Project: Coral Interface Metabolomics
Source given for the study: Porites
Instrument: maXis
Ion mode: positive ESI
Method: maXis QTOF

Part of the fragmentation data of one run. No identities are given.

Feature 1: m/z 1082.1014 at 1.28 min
peak_mz|I
91.0381|1061
103.0359|1277
112.8447|1041
144.0722|9999
144.1029|1670
145.0743|4067
156.1324|1159
158.9094|884
161.0986|3635
295.1390|1041
372.1602|1199
404.6745|1296
552.5900|806
577.8823|845
582.9444|962
591.2626|806
599.7518|1238
700.1048|962
753.7502|943
844.5874|943
922.0101|1002
1066.8433|1277

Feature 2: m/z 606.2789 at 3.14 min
peak_mz|I
119.0371|614
120.0706|3676
121.0673|865
136.0683|597
145.0868|597
175.0422|649
187.0992|1185
205.7879|614
215.0955|2690
219.0916|692
229.1291|649
239.0255|657
245.1080|9999
246.1120|1488
282.1068|727
319.1807|597
352.1981|605
392.1830|2007
393.1844|779
419.1413|597
466.2451|666
541.2278|605

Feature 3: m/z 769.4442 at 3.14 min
peak_mz|I
180.0512|779
211.1351|870
215.1314|916
218.1173|1065
224.0927|790
231.1134|1157
296.1561|767
296.2155|710
302.1191|710
314.1668|9999
315.1692|1672
342.2414|767
343.1977|2119
347.1352|756
358.2561|1146
381.1993|848
385.2455|733
456.2909|1604
553.4122|825
654.1105|721
722.4014|733
769.4428|1317

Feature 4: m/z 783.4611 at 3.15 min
peak_mz|I
155.0882|1383
210.0388|1234
211.1466|1426
215.1376|1532
217.1114|1787
244.8073|1277
245.1185|1213
265.1119|1701
314.1664|9999
315.1740|2893
329.2601|1234
339.1976|1999
357.2034|2042
435.1844|1277
454.2701|1234
479.2198|1234
492.2622|1234
498.2831|1255
539.3493|1319
569.3807|1362
575.6475|1362
688.2155|1297

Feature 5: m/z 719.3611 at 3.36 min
peak_mz|I
86.0803|1235
159.1123|1390
185.1575|1949
189.0593|1235
213.1528|2529
215.0993|1583
221.1444|1235
239.8683|1428
245.1065|9999
246.1118|2220
263.0940|1428
305.0945|1332
328.1818|5117
328.2200|1274
392.1730|1409
413.2610|1467
415.2151|1332
427.0862|1312
448.2583|1255
449.2507|1853
459.1769|1409
475.2560|2201

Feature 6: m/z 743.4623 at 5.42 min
peak_mz|I
359.2103|904
363.2071|1459
373.1979|2737
373.2480|850
374.1960|1599
375.2101|6616
376.2148|2395
377.2254|3393
383.2188|1404
387.2331|601
389.2314|1139
391.2427|9999
392.2470|4079
393.2478|718
400.2178|601
401.2423|632
405.2239|1116
407.2345|2333
408.2495|1077
409.2457|624
425.1780|796
425.2282|624

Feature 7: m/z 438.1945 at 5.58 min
peak_mz|I
105.0595|1546
115.0387|1177
159.0367|1037
163.1317|1230
171.1032|1177
185.0899|1125
197.0959|1125
217.1183|1089
218.1212|1212
219.0617|1125
237.1232|1177
243.0526|1019
243.7411|1072
248.1775|1125
268.1008|1125
303.1128|1459
323.0986|1142
329.1006|1072
341.1369|1072
375.1793|1195
431.2982|1405
438.1918|9999

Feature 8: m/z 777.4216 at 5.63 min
peak_mz|I
92.0347|1664
147.8657|1544
221.0762|1544
359.2110|1406
360.2107|1763
361.2211|2712
363.2126|2634
364.2162|1802
389.2334|2673
391.2291|2297
398.1978|1406
399.2163|1565
403.2312|1960
407.2420|2971
411.2234|1366
413.2262|2514
417.2747|1584
421.2560|2495
431.2728|1623
437.1937|9999
438.1934|5961
439.1994|4951

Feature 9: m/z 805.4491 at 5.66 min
peak_mz|I
164.9064|1650
194.1172|1301
204.1312|1223
211.0914|1398
241.8858|1243
273.0324|1437
289.1177|1378
391.2408|2213
392.2473|1554
393.3056|1359
399.2005|1515
403.2304|2311
403.3949|1262
412.2155|1340
413.2253|2446
418.1198|1243
421.2042|1282
429.2656|1378
437.1917|9999
437.2400|2311
438.1945|1961
627.3022|1321

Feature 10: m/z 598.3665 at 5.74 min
peak_mz|I
54.9466|713
116.0583|668
127.0211|3725
128.0268|1631
155.0485|929
156.0466|1461
168.0722|759
181.1197|736
200.0436|2583
202.0612|2457
214.1149|906
217.1156|872
262.1745|770
309.1459|725
337.0923|1144
357.1658|713
369.2317|713
383.2109|679
399.3177|1019
436.2090|713
477.0895|691
598.3668|9999

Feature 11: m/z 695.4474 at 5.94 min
peak_mz|I
337.1026|775
359.2166|9999
360.2197|2712
361.2281|1135
383.2162|485

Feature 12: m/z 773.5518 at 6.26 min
peak_mz|I
389.2646|9999
390.2677|2641
407.2742|1551

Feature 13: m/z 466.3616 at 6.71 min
peak_mz|I
72.8977|1031
108.9928|1066
118.0542|1206
122.8807|1049
125.0589|1066
131.0699|1049
147.0303|1102
150.0591|5805
157.0151|1258
168.0254|997
168.0693|9999
169.0724|3235
191.0605|1031
228.1368|1014
276.2010|1102
281.2756|1241
372.2398|1399
414.1259|1014
431.2366|1049
448.3624|1538
452.1788|1171
466.3663|4318

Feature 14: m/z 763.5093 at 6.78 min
peak_mz|I
179.0574|544
205.1237|478
226.1087|493
254.8075|485
273.1109|544
299.1099|529
345.1747|647
371.1648|647
373.2355|4751
374.2383|1066
375.2492|1420
377.2642|750
389.2570|551
397.2193|478
413.1918|500
413.2608|9999
413.3311|507
414.2640|2949
415.2663|904
417.2588|765
432.2777|485
472.0573|500

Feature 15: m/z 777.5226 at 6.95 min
peak_mz|I
149.0113|525
247.0455|511
349.2741|1295
350.2729|1022
371.2526|2671
387.2190|607
389.2614|2619
389.8129|577
390.2733|770
393.2352|9652
394.2411|2671
394.2987|540
405.2284|548
407.1930|533
409.2372|1932
410.2367|703
411.2461|9999
412.2487|2634
413.2625|3479
414.2749|866
415.2816|2005
427.2180|503

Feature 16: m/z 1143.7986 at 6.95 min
peak_mz|I
389.2642|435
393.2322|1057
411.2466|9999
412.2480|2663
736.4766|478
777.5223|1182
778.5301|613

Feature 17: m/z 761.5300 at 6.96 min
peak_mz|I
245.1163|420
361.1364|459
371.2526|9999
372.2589|7660
373.2591|2795
373.3429|410
374.2578|1063
389.2642|9950
390.2669|5678
391.2713|3872
392.2707|1083
393.2329|2322
394.2393|864
395.2508|3886
396.2580|1234
397.2324|3161
398.2315|659
399.2450|546
411.2444|1356
413.2630|610
414.2391|420
415.2825|800

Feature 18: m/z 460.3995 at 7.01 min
peak_mz|I
102.1258|747
105.0584|1402
119.0677|747
127.0749|734
127.1511|1048
131.0642|878
135.1137|747
136.0373|760
137.0448|865
141.0731|721
145.0966|1166
162.1064|760
181.0827|839
194.1566|721
219.1361|786
236.1425|1022
245.1127|786
307.1575|760
325.2043|747
361.2356|904
438.1760|799
460.3968|9999

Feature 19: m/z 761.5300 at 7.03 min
peak_mz|I
298.8319|793
305.2509|793
349.2637|793
353.2502|1019
369.2365|3488
370.2394|1030
371.2535|6454
372.2525|1744
389.2668|1654
393.2361|3069
395.1481|1064
401.1789|827
411.2403|1551
411.3000|1495
412.2606|815
413.2632|9999
414.2119|1337
414.2636|1846
415.2765|3215
417.2807|1042
418.2263|804
443.2779|906

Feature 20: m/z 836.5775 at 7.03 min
peak_mz|I
142.9340|1315
270.0679|1065
273.2099|1098
294.3320|1315
339.2253|1198
371.2462|2895
375.2381|1115
389.2623|1564
427.2519|1498
445.2679|5073
446.2648|1248
469.2075|1548
469.2863|1098
473.2984|1214
487.2305|5624
487.2842|1098
488.2311|1714
488.3074|9999
489.3178|3095
490.3224|1297
491.2852|3178
506.2982|1131

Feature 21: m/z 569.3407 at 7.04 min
peak_mz|I
107.0395|1157
127.0212|2490
133.0738|2373
135.0331|1333
136.0395|1568
153.0008|1196
171.0100|1294
172.0239|3391
173.0316|9999
175.0212|1627
177.2057|1313
190.0975|1391
223.0494|1510
279.1530|1412
303.0874|1412
337.0940|1313
357.1623|1196
369.3122|1157
470.2887|1568
541.3448|1647
550.3395|1274
569.3363|7861

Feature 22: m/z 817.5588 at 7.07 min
peak_mz|I
261.1810|409
343.2274|486
349.2708|476
353.2371|1514
369.2420|522
371.1617|455
371.2526|9999
372.2553|3264
373.2659|496
466.3268|885
467.3181|818
469.3182|2041
470.3005|1192
471.2118|471
471.3039|634

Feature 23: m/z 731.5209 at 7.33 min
peak_mz|I
105.0984|1139
111.0293|1003
123.0374|1261
251.1178|1048
337.0918|1642
357.2390|9999
358.2361|6323
375.6575|1033
379.2663|1885
395.2085|1048
395.2602|1428
397.2682|9877
398.2690|4665
399.3023|4909
400.2951|2005
400.3251|1155
400.3567|1064
401.2645|2705
473.2980|1975
503.4345|1033
532.3695|1459
533.3812|1185

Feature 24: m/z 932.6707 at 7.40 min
peak_mz|I
104.0921|1844
105.0943|1078
184.0208|922
198.8546|794
291.2412|893
358.2487|950
385.1721|809
445.1560|950
455.2407|780
473.2980|2029
474.3048|1106
476.5427|893
527.3331|964
532.3713|9999
532.4456|908
533.3782|5615
540.3170|879
571.0778|879
594.0057|823
632.3215|908
658.5557|837
785.4846|823

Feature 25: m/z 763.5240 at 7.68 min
peak_mz|I
159.0797|1332
216.1589|1625
269.0982|1332
295.1762|1648
306.1022|1783
320.1544|1355
339.1884|1579
351.2257|3430
352.2397|1489
353.2578|2257
373.2060|7538
374.2163|1986
389.2598|2663
399.3054|1332
414.1705|1512
415.1946|1355
432.3689|1919
435.2885|9999
436.2863|5058
437.2795|1377
439.3233|1512
538.1474|1377

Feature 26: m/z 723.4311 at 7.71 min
peak_mz|I
155.0658|1416
193.0828|1120
198.8517|1289
223.9942|1141
254.1384|1606
260.8242|1205
322.8275|1479
337.1028|2051
345.0011|1289
346.2761|1543
355.8557|1141
357.0981|1543
357.2318|1311
365.1364|1184
373.2118|9999
374.2084|1501
375.3107|1479
386.2182|1311
391.2270|1395
393.2408|1522
453.3380|1184
505.2692|1184

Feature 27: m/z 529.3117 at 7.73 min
peak_mz|I
95.0730|1697
100.0984|1671
119.0457|2010
140.0639|1880
146.9691|1618
148.0640|1435
153.1113|1645
164.9423|1775
165.1211|1723
173.1221|1618
176.0509|1618
192.0704|1905
285.2673|1671
296.1639|1540
303.2221|1566
427.3077|1932
438.1833|1827
473.2979|2976
497.2852|2636
498.2985|2949
511.5398|1854
529.3143|9999

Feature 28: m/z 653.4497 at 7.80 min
peak_mz|I
133.0875|710
179.0947|826
192.0098|792
207.0930|757
215.0758|780
293.1713|734
295.1624|780
304.7090|780
319.1129|780
327.2033|1071
337.0974|989
338.1048|1083
349.2084|9999
349.2651|757
350.2087|3039
351.2225|792
385.2812|861
506.2751|734
511.2564|1059
529.2702|710
563.2002|850
579.1675|757

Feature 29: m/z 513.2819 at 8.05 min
peak_mz|I
104.0960|1035
105.1004|887
124.0716|968
149.0090|1102
183.0539|1035
187.1052|873
195.0881|793
197.0673|779
202.9544|766
217.0864|860
225.1532|968
226.1028|833
242.1210|806
245.1090|820
309.1642|779
340.2802|779
386.2809|981
425.1532|779
451.2776|1075
495.2606|1706
496.3034|846
513.2795|9999

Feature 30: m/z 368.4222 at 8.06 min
peak_mz|I
101.8586|1159
105.0556|1352
107.0456|1266
118.9677|1395
132.0780|1288
135.0834|1395
139.9417|1288
147.1028|1202
163.1066|1373
166.0651|1373
185.0794|1202
186.8035|1180
187.0944|1159
207.0616|1180
227.1413|1266
229.1905|1416
235.9984|1202
259.1736|1202
294.2036|1223
324.3187|1695
346.2060|1330
368.4229|9999

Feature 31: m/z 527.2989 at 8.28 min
peak_mz|I
93.0561|763
147.1004|788
194.0067|751
206.0845|712
221.1473|674
235.1320|776
242.1242|712
256.1422|751
283.1595|1030
337.1924|865
342.2891|662
357.2711|763
369.2318|699
395.2561|1094
414.2758|853
415.2029|763
420.2489|840
501.3450|853
508.3709|801
509.2881|725
510.2699|827
527.2983|9999

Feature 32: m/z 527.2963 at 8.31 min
peak_mz|I
119.0784|1061
124.9302|1024
151.0057|1173
165.0778|1043
180.0619|1006
182.0387|1136
189.1093|1340
216.0684|1173
221.1060|987
249.2221|1192
356.8318|1006
360.1386|1099
363.2820|1080
369.1136|1136
400.2715|1024
463.3395|1117
485.3184|1360
486.3254|1006
509.2892|987
510.2732|1006
510.3226|1024
527.2959|9999

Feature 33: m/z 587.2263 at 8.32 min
peak_mz|I
227.1204|1675
265.2479|1771
284.0233|1893
287.1610|1723
371.2477|2063
377.2430|1771
393.2432|1748
456.2281|1577
483.2166|3178
484.2015|1869
498.3010|1626
500.2230|2597
511.2144|2112
515.2382|2306
519.2699|1820
527.2007|2087
527.2180|2766
528.2028|2185
543.2480|3083
544.2440|1650
569.3502|1601
587.2252|9999

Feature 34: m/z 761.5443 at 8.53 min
peak_mz|I
151.0007|1256
177.1050|1390
220.9552|1323
254.8188|1503
283.1093|1412
304.8202|1592
321.1227|1233
325.2216|1278
347.0055|1614
347.3203|1345
349.2792|1749
361.2689|1256
372.7184|1457
381.2807|1390
403.2564|9999
404.2641|4753
405.2718|1300
414.1908|1435
473.3024|1412
501.3094|1233
563.4506|1323
604.5646|1256

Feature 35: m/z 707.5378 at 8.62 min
peak_mz|I
134.0801|1098
171.0722|1233
184.9738|1638
216.0886|1098
255.2329|1291
258.8471|1387
311.1168|1445
329.1804|1117
333.1452|1483
349.2752|1194
353.0376|1291
365.2637|9999
366.2672|4777
373.1802|1079
379.2375|1137
387.2467|3564
393.2980|1098
453.2830|1233
475.2625|1156
485.3397|1098
514.2228|1426
531.3255|1079

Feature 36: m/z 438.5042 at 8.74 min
peak_mz|I
83.0054|702
90.9600|881
97.0173|744
98.9677|771
103.9944|648
105.0615|854
123.0261|675
124.9499|854
140.1320|648
173.0199|744
205.1833|648
215.1601|675
250.2488|785
253.7358|1033
257.1513|716
283.1087|702
292.0759|675
297.1119|675
311.2111|964
325.2820|757
378.2158|716
438.5004|9999

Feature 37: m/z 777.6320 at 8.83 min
peak_mz|I
115.0259|1362
117.0794|1343
155.0953|1265
181.1221|1245
225.0068|1537
233.0178|1343
278.9631|1167
309.1874|1284
349.2719|1654
365.2984|6303
367.1675|2004
367.3162|9223
368.3109|1323
401.2695|1245
435.3226|1595
437.1950|1537
437.3191|9999
438.3311|2549
461.3424|1186
474.3660|1206
478.3011|1186
504.3084|1323

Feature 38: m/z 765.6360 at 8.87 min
peak_mz|I
133.0537|818
150.9396|841
177.1315|668
191.0772|657
198.8490|680
230.1472|749
312.7847|1025
317.1559|645
321.1334|691
336.2986|680
366.3040|1002
367.3151|9999
368.3144|3698
369.3162|1106
390.3314|726
422.3298|702
439.2202|657
475.2461|657
492.6723|876
576.0385|760
597.3826|645
648.4668|680

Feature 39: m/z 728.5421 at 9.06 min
peak_mz|I
71.9080|1570
81.0500|1666
121.0633|1594
133.0895|1352
148.1681|1691
150.1201|1473
161.1475|1545
163.1397|3115
177.0971|1618
185.0686|1811
193.1493|1473
211.1379|1836
249.1122|1424
249.1530|1352
337.1004|9999
360.1212|1473
421.3500|1473
425.3378|1787
434.2849|1739
434.7200|1473
501.0870|1377
530.0254|1594

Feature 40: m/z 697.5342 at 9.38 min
peak_mz|I
95.0690|1175
117.0863|1157
125.0833|1139
129.0543|1302
154.8875|1247
179.1317|1990
185.1144|1374
225.8665|1067
245.7285|1393
260.8016|1193
282.9919|1139
293.2060|2296
300.8105|1085
347.2551|4628
349.2709|9999
350.2753|5698
359.1783|1230
371.1083|1175
403.3198|1085
404.3377|1157
405.3132|1518
695.6047|1139

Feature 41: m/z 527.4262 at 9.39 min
peak_mz|I
80.9371|795
83.0743|1012
87.0309|892
97.0605|638
98.0857|674
103.9965|638
111.0586|711
129.0385|747
141.0750|638
166.1623|783
198.9778|759
203.1666|674
230.1409|976
232.0690|807
240.1143|674
254.8106|1120
320.9300|795
411.9964|892
420.3422|771
437.3221|831
475.2542|663
527.4255|9999

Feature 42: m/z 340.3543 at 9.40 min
peak_mz|I
75.9680|1196
88.0634|2695
136.0787|929
138.0664|987
139.0539|929
144.1280|1119
145.0651|911
145.0938|873
157.0749|1196
177.1577|968
184.1285|1081
184.8822|1006
213.1094|873
214.1118|1006
215.0728|892
252.2688|1537
279.1326|854
281.1423|948
296.1497|1954
296.2048|1119
322.2490|1044
340.3521|9999

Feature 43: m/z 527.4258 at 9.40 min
peak_mz|I
123.0329|391
147.1051|355
172.0616|485
184.8954|413
190.0999|333
226.8834|326
258.8982|340
270.8814|413
277.1765|427
281.8994|326
346.7459|420
355.1472|514
367.3354|384
381.3346|391
387.2188|348
414.2793|391
445.0087|340
462.6929|333
498.5576|391
524.5107|572
524.9114|362
527.4240|9999

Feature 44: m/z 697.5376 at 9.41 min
peak_mz|I
105.0555|1136
117.0820|1119
165.0826|1067
167.0476|1000
221.1825|1169
242.8460|1017
263.1730|1017
291.1909|1254
293.1931|1220
293.2155|2729
305.1219|1051
321.3182|1203
328.9206|1084
347.2577|9999
348.2530|1509
349.2705|9794
350.2713|3525
403.3095|1119
405.3368|1559
435.1920|1017
694.5284|1339
697.5452|1509

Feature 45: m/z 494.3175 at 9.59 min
peak_mz|I
82.9330|1423
95.0729|1130
104.0188|1208
122.0975|1267
135.1087|1326
147.1027|1208
194.0841|1345
217.1624|1345
242.8376|1150
253.0343|2261
309.0952|4231
327.1205|1247
344.9198|1462
364.1737|1247
365.1631|9999
366.1735|2710
383.1787|1404
421.2312|3081
421.3071|1267
478.3006|1656
491.2874|1189
492.5481|1988

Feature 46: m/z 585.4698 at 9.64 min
peak_mz|I
92.0441|888
120.0804|798
133.0759|850
147.0062|656
151.0103|643
158.1956|643
160.0840|926
185.8779|682
197.0643|630
212.1440|759
222.0792|643
241.1597|746
253.1093|759
253.1852|656
278.1669|772
282.2933|708
292.1610|656
343.7577|734
404.2018|643
441.3028|1030
459.3380|759
585.4691|9999

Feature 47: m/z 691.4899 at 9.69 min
peak_mz|I
82.9295|1120
153.0426|888
163.0179|1063
177.1290|888
253.1035|1033
284.1406|931
325.2116|1368
327.2397|1092
337.1085|1120
341.3117|961
343.2202|9999
344.2291|2693
345.2226|1543
349.2711|1383
350.2750|1019
366.0303|888
371.2557|5283
372.2611|2212
395.1496|1150
508.5136|1994
512.5210|946
573.4451|1019

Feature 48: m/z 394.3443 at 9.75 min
peak_mz|I
58.0158|1011
89.0512|789
101.0534|789
106.0543|1011
107.0866|748
133.0942|831
134.0862|7104
135.0876|1344
139.0726|734
150.0541|900
176.1140|1108
176.1325|1191
181.0930|873
184.8860|928
211.1255|776
212.0890|859
235.0645|1053
250.2489|914
322.2549|1427
323.2464|1177
369.2885|762
394.3427|9999

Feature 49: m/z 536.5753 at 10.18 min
peak_mz|I
92.1204|1191
103.9964|981
121.0518|981
137.1149|1016
173.9783|1103
201.1540|1401
204.0658|1086
205.8844|1138
235.0584|998
256.2550|1156
273.1829|1103
281.2901|1488
282.2701|2276
283.2660|1208
286.3020|1138
289.1513|1051
337.1026|1313
354.3644|1120
423.1833|998
435.2250|1173
492.5391|1068
536.5753|9999

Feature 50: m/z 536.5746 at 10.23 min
peak_mz|I
144.0635|1041
167.0399|1128
175.0313|1128
175.1078|1058
181.0741|970
182.8843|1041
195.0823|1058
253.2865|970
258.2716|1023
273.1831|1182
281.2981|1781
282.2690|1799
282.8414|1146
284.2930|1781
287.0999|1393
298.3470|1041
299.3051|1182
400.0482|934
479.2626|1005
483.2615|1005
494.2217|1076
536.5746|9999

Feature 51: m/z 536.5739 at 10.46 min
peak_mz|I
93.0579|688
149.0331|834
150.0420|730
169.0294|751
176.0509|594
192.9834|636
218.9119|824
242.8391|584
256.2593|636
257.2823|677
270.3027|897
282.2750|2190
284.2893|1313
284.3245|636
285.2990|1199
299.3035|991
326.3552|740
340.3644|615
359.0390|928
404.2699|605
438.1582|626
536.5732|9999

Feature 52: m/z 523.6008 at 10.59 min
peak_mz|I
97.0509|812
104.9885|812
106.8873|828
123.0301|1031
123.0720|1188
130.0684|875
139.0660|890
167.0351|953
180.1501|922
205.0729|843
233.0154|828
235.0530|859
235.1292|859
236.1301|875
270.3130|1438
271.3076|812
321.1801|1031
342.1755|828
419.2719|812
421.2403|922
457.9002|812
523.5980|9999

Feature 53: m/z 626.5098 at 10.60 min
peak_mz|I
87.1220|728
136.0371|970
157.0905|754
164.9195|983
169.0709|715
177.1051|766
197.1009|830
232.9363|958
320.2150|715
337.1038|728
349.2830|907
371.2535|9999
372.2538|1852
373.2792|932
558.4840|3423
559.4889|1468
559.5345|945
560.4984|804
623.4673|1226
624.4772|830
624.5281|1265
626.5092|868

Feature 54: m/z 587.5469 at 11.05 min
peak_mz|I
148.9241|1186
151.9942|1111
167.0838|1167
195.9610|1337
208.8985|1111
213.1270|1167
219.0474|1149
233.9781|1205
239.1422|1111
249.1573|1149
263.1959|1205
271.1158|1299
271.1730|1111
274.0943|1149
281.8730|1167
294.1287|1111
295.2070|1130
388.8835|1130
509.0165|1092
585.4885|1243
585.5816|1280
587.5493|9999

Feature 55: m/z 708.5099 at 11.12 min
peak_mz|I
142.8844|1260
151.9960|1220
233.0223|1440
256.8799|1220
287.1867|1520
295.1068|1200
328.8404|1260
341.3102|1460
351.8647|1379
407.7656|1260
432.8965|1240
440.2021|1479
467.3770|1140
495.2640|4099
496.2708|3579
551.3243|9999
552.3283|4079
552.4797|1200
607.3884|8461
608.3879|5400
663.4534|8598
664.4501|7079

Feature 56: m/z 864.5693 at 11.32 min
peak_mz|I
138.9043|1186
158.0935|1369
189.1232|1514
198.8615|1043
202.1738|1145
219.8605|1350
251.1656|1125
284.9859|1043
295.0981|1104
388.0926|1350
405.1907|1043
434.6791|1084
458.2620|1145
472.6589|1104
505.3105|1247
552.2210|2004
802.4968|1369
806.6066|9999
806.7274|1942
807.6204|5297
808.6295|1063
808.6476|2004

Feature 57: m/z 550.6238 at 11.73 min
peak_mz|I
80.9386|589
123.0257|599
132.9790|715
148.0004|620
163.1261|662
165.0487|578
177.0776|641
204.9719|578
225.0387|694
234.1775|694
251.1134|862
268.8392|704
298.3427|1714
313.1171|684
342.1144|673
374.9893|589
464.5013|599
492.3343|599
493.3228|610
529.0206|862
547.3615|715
550.6232|9999

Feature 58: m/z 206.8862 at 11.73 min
peak_mz|I
80.0342|1161
106.0129|1000
107.0523|1196
108.0449|893
122.0398|1285
123.0632|1125
124.0766|1803
135.0434|1232
146.0598|911
147.9762|1465
148.0754|964
149.0713|1214
150.0547|9999
150.0778|1250
151.0893|1196
162.1070|1125
165.1056|928
166.0898|1678
166.1129|964
172.1000|947
191.1036|911
205.1484|947

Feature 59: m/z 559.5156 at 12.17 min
peak_mz|I
95.0048|671
98.9082|886
125.1119|528
132.9803|742
154.0963|590
167.0291|546
186.9876|590
188.0956|626
188.9964|528
208.1092|546
210.9522|626
212.0248|519
221.1050|698
223.0395|528
247.1071|662
299.1674|546
343.2815|519
363.9475|554
440.9909|581
500.3821|546
525.8076|599
559.5124|9999

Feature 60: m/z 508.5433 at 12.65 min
peak_mz|I
137.0264|1034
190.0121|1051
193.0771|915
196.8529|1102
207.0384|966
210.9267|966
216.7844|1034
230.1287|1000
233.1148|881
244.9312|915
254.0525|881
273.1106|1051
277.1697|898
282.2865|949
323.1951|915
329.1259|1152
333.1303|983
365.1452|2220
413.2600|983
416.2437|915
467.4971|1084
508.5496|9999

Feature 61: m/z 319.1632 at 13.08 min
peak_mz|I
107.0486|853
122.0428|906
132.8928|798
135.0720|825
175.0949|879
189.1313|839
211.0941|1272
212.1068|812
212.1445|839
213.1071|2678
213.1620|879
221.0928|812
236.1029|2300
237.1073|2883
238.1042|839
239.0993|798
250.1174|798
251.1237|1150
262.1081|1529
278.1388|1177
317.1491|893
319.1619|9999

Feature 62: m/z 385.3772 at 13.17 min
peak_mz|I
95.0708|1302
109.9778|1362
123.1010|1002
187.1129|862
204.1138|882
214.1347|1523
222.1233|1062
236.0986|1323
252.1295|1243
256.1224|1062
258.9041|1362
262.1062|882
262.1352|942
273.1400|1062
277.1165|982
278.1287|902
323.1591|1243
324.3221|9999
325.3233|3386
326.3294|1022
328.1706|1262
346.1683|982

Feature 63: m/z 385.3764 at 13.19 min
peak_mz|I
85.0887|1011
111.1046|1150
139.0656|958
148.0807|1185
149.0718|1115
150.1198|1446
158.0830|1063
173.0905|1028
195.0878|1185
218.0126|1167
226.0905|1185
235.1224|958
277.1201|1219
282.2298|975
286.1641|1272
300.1694|1063
306.1051|1028
323.2094|993
324.3207|9999
325.3301|2771
339.3526|1063
341.1603|1097
